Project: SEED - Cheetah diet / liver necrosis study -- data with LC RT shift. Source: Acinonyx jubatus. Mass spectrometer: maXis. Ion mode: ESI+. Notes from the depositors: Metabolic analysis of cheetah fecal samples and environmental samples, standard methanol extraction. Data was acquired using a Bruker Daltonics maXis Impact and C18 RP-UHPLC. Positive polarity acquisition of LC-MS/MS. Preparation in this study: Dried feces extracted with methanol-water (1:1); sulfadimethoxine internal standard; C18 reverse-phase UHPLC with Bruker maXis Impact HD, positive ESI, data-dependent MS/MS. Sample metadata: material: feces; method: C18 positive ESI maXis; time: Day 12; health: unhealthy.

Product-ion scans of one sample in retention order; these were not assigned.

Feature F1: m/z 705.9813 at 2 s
582.0120 6
602.0265 30
622.0352 14
644.0095 100
645.0127 22
685.9808 5
705.9822 56

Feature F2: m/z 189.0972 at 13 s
68.9834 44
70.9810 11
84.9605 100
86.9936 78
87.9942 9
88.9913 13
96.9892 8
99.0300 10
105.0038 48
107.0014 7
117.0400 11
123.0141 8
135.0507 7
145.0353 10

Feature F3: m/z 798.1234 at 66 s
132.0462 4
132.0821 5
160.0762 100
161.0774 19
177.1022 76
178.1071 10
210.0500 6
291.0751 3
622.0249 6
631.2104 4

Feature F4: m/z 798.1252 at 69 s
160.0754 73
161.0780 9
177.1017 100
210.0508 25
622.0301 5

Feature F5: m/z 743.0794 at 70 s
122.0581 16
210.0486 12
578.1680 4
602.0277 4
644.0109 100
645.0165 13

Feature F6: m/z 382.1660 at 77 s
84.9602 7
138.0245 3
156.0332 6
174.0445 13
184.0283 100
185.0300 4
192.0571 2
202.0387 90
203.0421 4
220.0501 32
221.0541 4
283.0938 16
284.1010 3
301.1089 9

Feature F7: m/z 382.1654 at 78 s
84.9609 3
138.0258 5
156.0326 11
174.0452 5
184.0282 88
185.0285 7
192.0532 5
202.0391 100
203.0446 4
220.0495 35
255.1044 5
283.0964 21
284.1008 5
301.1064 5

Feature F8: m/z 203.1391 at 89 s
84.9607 100
86.0977 11
102.9698 9
118.9434 10
128.9417 5
138.0233 13
156.0337 23
174.0440 9

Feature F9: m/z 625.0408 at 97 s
393.9713 3
455.9870 3
475.9930 3
477.9900 4
540.0067 13
558.0169 3
622.0285 100
623.0320 18

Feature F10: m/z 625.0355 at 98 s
393.9709 3
455.9873 2
475.9945 3
477.9893 5
540.0065 12
558.0167 4
622.0286 100
623.0319 17

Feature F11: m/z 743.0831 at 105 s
105.0711 19
106.0736 3
122.0575 9
122.0964 22
163.0361 3
540.0054 5
622.0272 100
623.0263 8
644.0098 39
645.0146 7

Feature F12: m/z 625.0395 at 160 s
393.9702 3
455.9866 2
475.9947 3
477.9891 4
540.0060 12
558.0176 4
622.0287 100
623.0320 18

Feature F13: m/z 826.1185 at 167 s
146.0619 4
188.0713 35
189.0740 4
205.0985 10
540.0037 4
622.0291 100
623.0289 15

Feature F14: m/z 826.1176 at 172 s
146.0605 4
188.0710 29
189.0751 4
205.0973 17
622.0297 100
623.0298 14
624.0323 2

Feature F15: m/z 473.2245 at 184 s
116.0712 13
161.0719 2
195.0767 57
196.0792 5
213.0885 3
223.0716 100
224.0746 13
232.1424 3
241.0820 3
294.1443 12
322.1397 10

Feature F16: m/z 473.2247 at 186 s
116.0708 12
122.0604 2
161.0702 3
166.0499 3
187.1087 3
195.0768 58
196.0797 6
213.0865 4
223.0714 100
224.0744 10
232.1440 4
294.1446 9
322.1396 7
345.1312 3

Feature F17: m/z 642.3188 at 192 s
72.0822 15
171.1493 100
175.1184 11
199.1428 50
200.1483 11
214.1204 13
313.1849 18
402.2461 13
477.7193 10
486.2320 33
486.7302 16
517.7089 12
543.2509 14
543.7551 13

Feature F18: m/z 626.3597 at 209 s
173.0890 3
331.9540 2
339.1714 3
377.1473 3
393.9741 3
414.9731 2
476.9941 4
478.9901 6
541.0092 10
559.0165 3
622.0271 4
623.0297 100
624.0319 32
626.3609 10

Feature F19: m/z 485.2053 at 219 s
86.0974 8
116.0708 13
120.0800 7
136.0759 4
143.1177 4
187.1078 4
195.0777 46
196.0781 7
215.1372 3
223.0712 100
224.0737 10
294.1461 11
322.1406 10
482.2564 4

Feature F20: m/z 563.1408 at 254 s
70.0669 6
72.0806 5
86.0968 9
89.0591 5
120.0823 5
136.0770 6
137.0616 25
151.0387 100
152.0434 9
179.0709 39
180.0699 7
187.1078 12
485.1516 14
503.1611 26

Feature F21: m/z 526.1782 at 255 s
196.9459 2
351.1631 2
369.1751 6
387.1854 9
405.1969 7
423.2068 5
467.1391 5
485.1515 71
486.1540 14
487.1592 5
503.1624 100
504.1651 23
505.1620 7
521.1658 4

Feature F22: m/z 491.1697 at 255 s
86.0982 12
126.0244 6
142.9382 100
147.1133 5
160.9498 8
206.0781 5
229.1565 6
263.1428 5
344.1675 6
370.2599 6
371.2186 11
375.1927 7
393.2007 5
489.2421 8

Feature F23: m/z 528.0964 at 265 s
148.0044 6
255.0648 12
274.0388 18
277.0468 100
278.0503 11
283.0444 9
293.0124 4
295.0565 5
311.0228 4
329.0342 6
345.1688 2
470.1778 3

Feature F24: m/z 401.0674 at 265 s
121.1027 8
174.0253 6
201.1259 7
255.0656 100
256.0686 21
274.0386 58
283.0424 27
293.0131 27
311.0225 46
312.0239 7
329.0342 55
330.0408 8
347.0476 12
357.0323 8

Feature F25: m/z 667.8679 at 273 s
86.0965 6
169.1335 10
172.0701 6
183.1521 6
211.1451 5
214.1198 9
229.1552 100
230.1562 14
241.0959 7
325.1241 5
370.1419 8
407.2640 9
425.2771 5
622.0293 6

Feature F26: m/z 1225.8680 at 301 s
337.2502 4
355.2644 78
356.2655 19
357.2718 4
373.2743 100
374.2788 28
375.2783 2
391.2820 16
392.2901 3
781.5494 2
799.5709 3
800.5779 2
817.5801 7
818.5856 3

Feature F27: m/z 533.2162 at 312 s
142.9390 100
160.9492 6
355.2614 10
413.2663 38
414.2736 8
417.2344 12
431.2714 7
447.2456 8
463.2415 6
465.2451 5
481.2487 10
531.1938 6
531.3320 9
533.2144 10

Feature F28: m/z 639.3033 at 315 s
148.0751 9
209.1252 9
301.1557 78
302.1562 21
328.1432 15
329.1496 30
413.1723 20
429.1662 65
430.1695 28
431.1806 100
432.1849 19
516.2388 51
517.2383 20
639.2947 23

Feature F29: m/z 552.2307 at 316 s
393.2096 34
395.2259 77
396.2286 27
411.2202 31
413.2350 100
414.2402 28
431.2460 39
491.1758 16
493.1941 82
494.2002 28
509.1888 22
511.2031 62
512.2062 25
549.3356 13

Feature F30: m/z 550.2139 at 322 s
411.2201 28
412.2217 8
429.2295 30
430.2359 8
447.2423 75
448.2460 17
509.1862 37
510.1915 11
527.1987 100
528.2014 32
529.2001 7
545.2109 27
546.2108 8
547.3264 5

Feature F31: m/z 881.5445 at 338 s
213.1629 2
245.1558 3
319.2430 2
337.2549 3
339.2673 3
355.2633 100
356.2661 25
357.2790 47
358.2830 11
359.2859 3
373.2732 78
374.2788 20
375.2837 4
391.2840 2

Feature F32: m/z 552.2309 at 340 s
395.2273 73
396.2309 18
413.2370 100
414.2417 30
431.2485 29
449.2580 10
493.1944 86
494.1968 28
511.2041 99
512.2070 29
513.2077 9
529.2153 80
530.2187 22
547.2267 15

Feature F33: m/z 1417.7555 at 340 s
339.2697 5
357.2797 100
358.2830 23
359.2853 3
375.2904 24
376.2940 6
423.3624 3
441.3736 5
749.5715 3
767.5819 7
768.5859 4
847.5424 5
848.5421 3
865.5472 6

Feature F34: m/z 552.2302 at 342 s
357.2780 10
395.2271 83
396.2282 19
413.2371 96
414.2384 19
431.2475 30
493.1940 85
494.1985 20
511.2039 100
512.2089 28
529.2127 68
530.2189 20
531.2166 9
547.2254 22

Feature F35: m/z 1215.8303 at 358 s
413.2366 4
431.2465 7
437.2655 3
449.2571 2
805.5294 9
806.5339 5
823.5397 100
824.5441 51
825.5469 14
826.5462 4
841.5498 27
842.5530 16
843.5526 4
1215.8302 14

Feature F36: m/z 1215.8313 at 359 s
431.2504 2
805.5306 6
806.5330 3
821.5236 2
823.5396 100
824.5428 52
825.5461 15
826.5494 3
841.5503 7
842.5526 4
1215.8262 4

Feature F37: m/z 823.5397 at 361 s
413.2675 18
429.2422 38
430.2450 18
431.2435 22
435.2494 58
447.2415 20
449.2597 17
465.2520 29
467.2647 13
624.3686 34
624.8727 27
625.3768 24
821.5253 100
823.5357 59

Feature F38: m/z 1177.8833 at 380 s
339.2689 6
357.2794 100
358.2826 27
359.2853 3
375.2896 19
376.2929 5
393.3002 2
767.5816 3
785.5922 16
786.5958 9
787.6002 2

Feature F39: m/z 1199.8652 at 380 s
415.2826 100
416.2859 26
417.2891 4
433.2931 13
434.2962 3
807.5742 18
808.5777 10
809.5806 2

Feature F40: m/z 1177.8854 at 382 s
339.2689 8
357.2798 100
358.2829 33
359.2859 4
375.2899 21
376.2933 6
393.3000 2
767.5818 3
785.5925 16
786.5961 9
787.5997 2

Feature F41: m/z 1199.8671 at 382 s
413.2670 5
415.2827 100
416.2863 26
417.2892 4
433.2934 14
434.2968 3
807.5746 17
808.5785 9
809.5807 2

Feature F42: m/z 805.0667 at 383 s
357.2791 27
358.2826 8
411.2660 2
413.2667 55
414.2701 14
415.2821 100
416.2858 20
417.2890 2
433.2929 13
434.2961 3
608.4183 4
608.9205 3

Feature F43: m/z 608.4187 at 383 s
247.1689 6
357.2798 100
358.2836 27
402.2594 6
410.2579 6
413.2390 7
429.2322 21
431.2475 26
432.2509 8
447.2424 23
448.2469 6
449.2582 32
450.2622 9
467.2689 10

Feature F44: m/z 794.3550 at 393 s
292.2047 7
293.2135 5
352.2343 5
495.2652 4
614.2916 6
674.3090 6
675.3164 6
734.3398 36
735.3373 12
736.3490 5
794.3587 100

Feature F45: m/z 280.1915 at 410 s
109.1001 6
150.0945 10
152.1111 5
165.0918 6
182.1176 5
195.0913 27
209.1037 6
224.1288 100
225.1308 14
280.1916 48

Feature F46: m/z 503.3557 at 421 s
104.1090 2
501.3538 28
503.3555 100

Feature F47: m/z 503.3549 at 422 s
402.2078 3
420.2058 4
501.3552 31
503.3556 100

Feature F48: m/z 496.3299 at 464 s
496.3273 100

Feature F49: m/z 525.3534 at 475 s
389.2537 4
522.5973 4
525.3503 100

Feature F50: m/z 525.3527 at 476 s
331.2112 4
389.2552 3
525.3498 100

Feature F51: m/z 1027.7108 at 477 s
1027.7148 100

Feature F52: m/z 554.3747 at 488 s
299.1944 8
551.6424 4
554.3712 100

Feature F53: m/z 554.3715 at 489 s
117.0927 2
299.1964 3
551.6319 3
554.3734 100

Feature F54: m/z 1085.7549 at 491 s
1085.6508 4
1085.7579 100

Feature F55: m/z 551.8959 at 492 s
175.1327 70
389.2516 92
447.2939 100

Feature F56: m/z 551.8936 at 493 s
353.2683 83
389.2538 100

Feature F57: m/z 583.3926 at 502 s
389.2477 2
447.2916 3
558.0111 3
573.2497 2
583.3935 100

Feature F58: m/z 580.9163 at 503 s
117.0905 80
389.2515 100
447.2979 86
505.3442 61

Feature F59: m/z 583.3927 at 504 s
331.2049 1
389.2496 1
447.2925 2
558.0167 2
583.3940 100

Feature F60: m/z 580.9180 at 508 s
447.2980 100

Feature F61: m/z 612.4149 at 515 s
284.8079 1
447.2916 2
505.3406 2
612.4155 100

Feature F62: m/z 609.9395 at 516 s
313.1868 71
389.2532 70
447.2907 100

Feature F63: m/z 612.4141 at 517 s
117.0904 2
322.2101 1
389.2498 2
447.2936 2
505.3364 1
563.3822 1
612.4152 100

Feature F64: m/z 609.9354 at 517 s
117.0925 100
175.1317 89
313.2089 78

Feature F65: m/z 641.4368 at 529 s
117.0913 2
121.0153 1
137.0097 2
153.0039 3
155.0207 2
171.0161 5
331.2100 2
371.2505 1
389.2561 2
391.3057 4
447.3046 3
563.3857 1
625.5695 1
641.4357 100

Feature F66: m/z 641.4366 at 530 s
121.0135 6
137.0085 3
153.0047 4
155.0219 1
171.0138 3
175.1346 1
184.8883 1
233.1762 1
391.3060 4
392.3079 1
447.2849 1
505.3535 1
563.3778 1
641.4362 100

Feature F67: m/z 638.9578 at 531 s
171.0124 100
391.3119 74
447.2995 76

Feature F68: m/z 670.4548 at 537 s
121.0125 5
137.0111 5
149.0447 5
153.0052 13
184.8968 5
392.3118 5
419.3370 6
643.5855 5
644.5911 6
670.4557 100

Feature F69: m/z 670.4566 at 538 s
137.0054 5
171.0120 3
352.8021 3
670.4596 100

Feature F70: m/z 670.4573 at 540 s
153.0023 3
155.0167 2
171.0154 2
334.7931 2
391.3086 3
392.3067 2
563.3784 2
670.4584 100

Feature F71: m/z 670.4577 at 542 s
117.0930 3
171.0148 3
175.1315 2
233.1762 2
391.3080 2
447.2940 3
644.5916 2
670.4568 100

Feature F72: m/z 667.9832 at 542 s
121.0143 100
137.0100 76
153.0041 44
155.0179 43
333.7858 95
391.3048 47
497.2748 52
505.3359 66

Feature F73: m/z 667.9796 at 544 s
121.0155 84
153.0059 94
171.0136 96
284.8120 63
334.7885 56
391.3026 100

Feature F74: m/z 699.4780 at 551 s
564.3903 2
699.4780 100

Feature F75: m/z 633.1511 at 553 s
223.0636 4
224.0639 5
227.0428 2
283.0484 3
285.0072 2
287.0116 3
299.0630 3
300.0629 4
301.0526 3
355.0702 4
356.0711 7
357.0678 11
358.0644 4
633.1513 100

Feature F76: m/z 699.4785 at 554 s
643.5790 3
699.4775 100

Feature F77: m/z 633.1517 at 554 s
225.0641 4
285.0097 9
299.0711 6
300.0648 4
301.0594 5
355.0721 5
356.0674 5
357.0697 10
633.1493 100

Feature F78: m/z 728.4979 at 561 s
284.8139 5
728.4971 100

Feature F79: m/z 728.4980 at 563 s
184.8919 3
284.8147 2
447.2928 3
728.4958 100

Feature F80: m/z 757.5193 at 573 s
186.8973 4
190.9001 5
284.8139 9
302.8232 5
506.3448 4
757.5213 100

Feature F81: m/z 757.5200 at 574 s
284.8184 7
286.8162 4
615.5667 3
757.5210 100

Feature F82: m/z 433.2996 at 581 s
164.9855 38
179.0024 100
180.9811 56
194.9976 67
195.9978 20
196.9767 26
197.0132 74
198.9911 23
210.9926 21
213.0066 62
214.9872 53
229.0034 63
230.0012 21
267.0902 29

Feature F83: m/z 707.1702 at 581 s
223.0650 5
285.0079 2
299.0650 3
301.0652 3
343.0133 3
355.0714 5
356.0715 4
357.0693 13
359.0336 2
360.0293 2
361.0281 4
372.1056 2
373.0980 4
707.1696 100

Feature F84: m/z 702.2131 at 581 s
223.0647 39
224.0644 11
266.9991 18
281.0517 27
285.0119 19
299.0640 29
300.0656 10
341.0190 19
355.0707 100
356.0689 29
357.0682 20
359.0286 35
371.1003 20
429.0871 18

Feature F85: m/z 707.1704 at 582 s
223.0630 4
267.0039 3
281.0560 3
299.0775 3
300.0648 4
301.0608 5
355.0694 11
356.0679 4
357.0679 11
358.0706 3
360.0261 3
361.0271 4
431.0851 3
707.1709 100

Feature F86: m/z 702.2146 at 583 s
223.0647 33
267.0008 20
281.0501 23
285.0101 23
299.0620 46
300.0653 19
341.0180 15
355.0705 100
356.0709 44
357.0688 26
359.0284 31
360.0306 16
371.1004 23
429.0907 24

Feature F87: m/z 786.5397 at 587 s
184.0750 16
190.9019 9
284.8138 15
285.8203 4
344.7839 5
786.5436 100

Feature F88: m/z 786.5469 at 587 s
184.0718 10
242.8485 6
284.8130 16
285.8190 8
786.5414 100

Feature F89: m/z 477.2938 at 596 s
91.0551 4
121.0150 4
147.1162 5
253.0420 100
254.0443 9
271.0493 3
307.1086 3
309.1060 47
310.1089 7
327.1131 4
363.1719 5
365.1688 34
366.1724 5
461.2742 6

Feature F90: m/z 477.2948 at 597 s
91.0548 6
137.0127 5
147.1187 15
251.0470 7
253.0431 100
254.0490 7
271.0528 9
307.1128 8
309.1072 64
310.1090 9
363.1777 7
365.1695 26
366.1721 12
461.2515 4

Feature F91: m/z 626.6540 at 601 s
190.9020 4
331.9584 5
412.9920 4
456.9882 5
476.9996 7
477.9929 6
478.9850 4
540.0101 5
541.0101 15
542.0140 4
559.0259 8
623.0333 100
624.0345 74
625.0391 9
